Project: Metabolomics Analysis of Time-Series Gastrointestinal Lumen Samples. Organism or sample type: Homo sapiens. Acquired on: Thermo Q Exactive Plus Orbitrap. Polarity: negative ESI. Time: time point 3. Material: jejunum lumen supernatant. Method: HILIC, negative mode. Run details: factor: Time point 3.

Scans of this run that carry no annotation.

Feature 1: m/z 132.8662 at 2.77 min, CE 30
data = {132.8661: 100, 50.2759: 2, 83.2379: 1}

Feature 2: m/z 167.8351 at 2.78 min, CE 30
data = {132.8661: 100, 167.8354: 23}

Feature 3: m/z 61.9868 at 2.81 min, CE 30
data = {61.9867: 100}

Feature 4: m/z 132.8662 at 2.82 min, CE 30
data = {132.8662: 100, 102.4009: 1}

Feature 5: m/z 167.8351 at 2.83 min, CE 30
data = {132.8662: 100, 167.8350: 19, 119.8542: 1}

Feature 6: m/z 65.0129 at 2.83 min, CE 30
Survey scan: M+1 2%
data = {65.0129: 100, 64.0049: 2, 64.9442: 1}

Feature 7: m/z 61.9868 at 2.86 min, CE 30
data = {61.9867: 100}

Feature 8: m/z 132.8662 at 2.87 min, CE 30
data = {132.8661: 100, 78.3819: 1, 94.8757: 1, 62.9458: 1}

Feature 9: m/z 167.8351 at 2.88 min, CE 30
data = {132.8661: 100, 167.8352: 20, 132.8378: 1}

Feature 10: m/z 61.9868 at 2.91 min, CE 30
data = {61.9867: 100}

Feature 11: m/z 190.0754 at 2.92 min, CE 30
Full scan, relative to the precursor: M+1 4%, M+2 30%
data = {190.0753: 100, 116.0384: 59, 100.0436: 5, 101.9503: 1, 172.0648: 1, 117.0350: 1, 71.0122: 1, 59.0121: 1, 86.9329: 1, 99.9235: 1}

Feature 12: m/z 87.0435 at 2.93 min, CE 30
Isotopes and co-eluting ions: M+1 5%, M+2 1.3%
data = {87.0434: 100, 87.0070: 23}

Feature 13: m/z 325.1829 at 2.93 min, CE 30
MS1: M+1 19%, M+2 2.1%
data = {325.1829: 100, 183.0106: 3}

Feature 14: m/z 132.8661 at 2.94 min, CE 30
data = {132.8661: 100, 71.0118: 2, 68.9859: 2, 115.0023: 2, 89.9944: 1, 51.8991: 1, 94.0172: 1, 52.0654: 1}

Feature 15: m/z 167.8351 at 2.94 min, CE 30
data = {132.8661: 100, 167.8353: 21, 140.0467: 1}

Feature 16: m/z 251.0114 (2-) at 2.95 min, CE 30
data = {79.9557: 100, 251.0111: 62, 211.0327: 55, 211.5352: 10, 342.1116: 8, 207.1486: 6, 203.5213: 5, 422.0694: 5, 430.9250: 5, 189.2391: 5}

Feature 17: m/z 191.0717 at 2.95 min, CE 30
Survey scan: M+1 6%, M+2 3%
data = {191.0717: 100, 117.0347: 59, 101.0399: 5, 111.0072: 5, 102.9472: 4, 115.9188: 3, 71.0121: 2, 85.0277: 2, 87.0069: 2, 100.9317: 1}

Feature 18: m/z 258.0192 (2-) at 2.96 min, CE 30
data = {79.9557: 100, 210.5287: 95, 258.0192: 71, 218.0404: 38, 221.8415: 18, 211.0302: 12, 435.0730: 10, 219.8438: 10, 436.0820: 7, 421.0586: 7}

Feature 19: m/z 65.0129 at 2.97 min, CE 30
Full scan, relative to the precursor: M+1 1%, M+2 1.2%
data = {65.0129: 100, 64.9440: 1}

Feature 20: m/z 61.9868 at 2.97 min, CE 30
data = {61.9867: 100}

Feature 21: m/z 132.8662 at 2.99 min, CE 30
data = {132.8662: 100, 115.0018: 2, 84.8777: 1}

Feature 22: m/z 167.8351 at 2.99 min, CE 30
data = {132.8661: 100, 167.8352: 20}

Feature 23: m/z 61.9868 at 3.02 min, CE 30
data = {61.9867: 100}

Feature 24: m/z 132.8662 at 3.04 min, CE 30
data = {132.8660: 100, 92.7927: 1, 81.4655: 1}

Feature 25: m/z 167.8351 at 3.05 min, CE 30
data = {132.8661: 100, 167.8350: 20}

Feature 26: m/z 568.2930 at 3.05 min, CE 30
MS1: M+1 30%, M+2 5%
data = {568.2923: 100, 96.9584: 25, 508.2729: 20, 532.9768: 1, 452.7014: 1, 306.3451: 1, 325.0853: 1, 94.9995: 1, 283.0125: 1}

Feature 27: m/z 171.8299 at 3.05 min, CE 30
data = {136.8611: 100, 134.8636: 98, 171.8299: 47, 115.9189: 2}

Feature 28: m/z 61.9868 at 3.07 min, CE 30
data = {61.9867: 100}

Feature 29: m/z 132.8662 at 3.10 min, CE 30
data = {132.8662: 100, 111.7444: 2, 111.0502: 2}

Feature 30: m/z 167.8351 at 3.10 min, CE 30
data = {132.8661: 100, 167.8349: 21, 132.8902: 1}

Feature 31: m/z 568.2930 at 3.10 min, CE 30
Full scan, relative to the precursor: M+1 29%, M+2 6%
data = {568.2929: 100, 96.9585: 16, 508.2715: 14, 99.9619: 1}

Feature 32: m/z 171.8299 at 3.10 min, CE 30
data = {134.8636: 100, 136.8611: 92, 171.8300: 39, 115.9188: 3}

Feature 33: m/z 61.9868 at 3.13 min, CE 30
data = {61.9867: 100}

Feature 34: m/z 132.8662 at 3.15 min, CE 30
data = {132.8661: 100, 72.3054: 2, 111.6645: 1, 95.1162: 1}

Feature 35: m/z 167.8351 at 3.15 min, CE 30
data = {132.8661: 100, 167.8350: 19}

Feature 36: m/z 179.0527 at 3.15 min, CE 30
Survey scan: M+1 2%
data = {135.0631: 100, 179.0531: 86, 148.8225: 6, 88.1089: 6}

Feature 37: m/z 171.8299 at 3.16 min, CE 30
data = {134.8636: 100, 136.8611: 99, 171.8300: 43, 115.9190: 3, 99.9240: 3, 87.0800: 2, 138.9253: 2, 55.9174: 2}

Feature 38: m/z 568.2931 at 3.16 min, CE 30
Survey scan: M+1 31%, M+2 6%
data = {568.2926: 100, 96.9585: 19, 508.2748: 19, 351.9263: 2, 238.0608: 2, 302.8167: 2}

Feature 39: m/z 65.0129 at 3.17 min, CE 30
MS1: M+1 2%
data = {65.0129: 100, 58.5639: 1, 56.9558: 1}

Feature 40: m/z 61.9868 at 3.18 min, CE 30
data = {61.9867: 100}

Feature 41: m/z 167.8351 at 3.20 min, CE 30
data = {132.8661: 100, 167.8350: 18}

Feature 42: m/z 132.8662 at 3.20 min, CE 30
data = {132.8661: 100, 77.2830: 2, 90.0571: 2, 59.2674: 2}

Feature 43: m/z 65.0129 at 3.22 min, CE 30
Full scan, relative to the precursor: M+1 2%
data = {65.0129: 100, 63.3022: 1}

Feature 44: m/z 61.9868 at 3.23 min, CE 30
data = {61.9867: 100}

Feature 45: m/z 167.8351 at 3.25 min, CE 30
data = {132.8661: 100, 167.8352: 19, 141.0191: 1}

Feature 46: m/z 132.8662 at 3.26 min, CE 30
data = {132.8662: 100, 60.1016: 2, 73.2772: 2, 52.7679: 1}

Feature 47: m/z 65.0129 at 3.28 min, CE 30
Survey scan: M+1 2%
data = {65.0129: 100, 64.0049: 2}

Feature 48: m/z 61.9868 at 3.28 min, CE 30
data = {61.9867: 100}

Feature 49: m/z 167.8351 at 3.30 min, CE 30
data = {132.8662: 100, 167.8351: 18}

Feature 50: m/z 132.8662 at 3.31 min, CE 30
data = {132.8662: 100, 61.6841: 2, 59.3061: 1, 57.2559: 1}

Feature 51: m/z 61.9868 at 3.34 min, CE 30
data = {61.9867: 100}

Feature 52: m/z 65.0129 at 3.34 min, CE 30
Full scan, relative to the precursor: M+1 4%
data = {65.0129: 100, 53.5596: 1, 50.9794: 1}

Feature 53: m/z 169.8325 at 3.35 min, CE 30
data = {134.8637: 100, 132.8661: 31, 169.8324: 29}

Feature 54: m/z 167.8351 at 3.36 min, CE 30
data = {132.8661: 100, 167.8349: 21}

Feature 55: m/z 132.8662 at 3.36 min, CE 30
data = {132.8662: 100, 58.3070: 2, 61.0014: 1, 64.2876: 1}

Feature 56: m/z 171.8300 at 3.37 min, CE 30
data = {136.8611: 100, 134.8637: 99, 171.8301: 44, 50.3499: 2, 69.4868: 2, 64.3373: 2}

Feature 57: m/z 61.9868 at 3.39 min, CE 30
data = {61.9867: 100}

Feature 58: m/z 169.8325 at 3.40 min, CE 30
data = {134.8636: 100, 132.8661: 34, 169.8324: 27}

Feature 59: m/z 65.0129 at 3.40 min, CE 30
data = {65.0129: 100, 50.3357: 1}

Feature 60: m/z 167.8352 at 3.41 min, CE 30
data = {132.8662: 100, 167.8350: 22, 80.4421: 1}
